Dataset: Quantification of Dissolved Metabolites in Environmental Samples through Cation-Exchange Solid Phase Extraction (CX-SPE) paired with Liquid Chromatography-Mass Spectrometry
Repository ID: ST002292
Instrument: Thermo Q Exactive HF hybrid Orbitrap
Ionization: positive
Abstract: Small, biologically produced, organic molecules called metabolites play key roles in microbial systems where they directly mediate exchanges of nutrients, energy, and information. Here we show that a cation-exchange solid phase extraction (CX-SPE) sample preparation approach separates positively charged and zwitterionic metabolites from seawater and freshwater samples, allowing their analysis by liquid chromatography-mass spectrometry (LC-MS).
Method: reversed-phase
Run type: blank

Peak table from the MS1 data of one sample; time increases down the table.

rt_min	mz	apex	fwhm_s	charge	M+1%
7.69	348.610	2.8e5	2	-	-
7.69	263.083	2.3e5	4	-	-
7.69	175.535	2.3e5	5	-	-
7.69	119.062	2.1e5	2	-	-
7.69	276.091	1.7e5	2	-	-
7.69	263.580	1.5e5	4	-	-
7.69	168.547	1.4e5	6	-	-
7.69	357.079	1.2e5	4	-	-
7.69	341.017	1.0e5	6	-	-
7.69	323.047	9.9e4	2	-	-
7.69	312.943	8.5e4	4	-	-
7.69	97.077	6.4e4	2	-	-
7.70	341.104	4.6e5	4	-	-
7.70	298.042	3.8e5	5	-	-
7.70	462.154	3.3e5	2	2	30
7.70	287.071	3.1e5	3	-	-
7.70	372.101	2.7e5	3	-	-
7.70	425.097	2.2e5	5	-	-
7.70	288.071	2.1e5	3	-	-
7.70	102.092	2.0e5	23	-	-
7.70	382.043	2.0e5	3	-	-
7.70	526.145	1.9e5	2	-	-
7.70	267.601	1.7e5	5	-	-
7.70	554.099	1.5e5	5	-	-
7.70	216.561	1.4e5	5	-	-
7.70	286.614	1.3e5	5	-	-
7.70	286.095	1.3e5	4	-	-
7.70	374.099	1.3e5	4	-	-
7.70	409.056	1.1e5	4	-	-
7.70	283.095	9.5e4	2	-	-
7.70	556.682	8.8e4	2	-	-
7.70	583.149	8.2e4	4	-	-
7.70	391.065	8.1e4	5	-	-
7.70	101.071	7.5e4	29	-	-
7.70	286.073	4.9e5	4	2	36
7.70	213.281	4.5e5	4	-	-
7.70	453.628	3.8e5	2	-	-
7.70	223.015	3.8e5	2	-	-
7.70	197.048	3.6e5	2	-	-
7.70	341.601	3.3e5	4	-	-
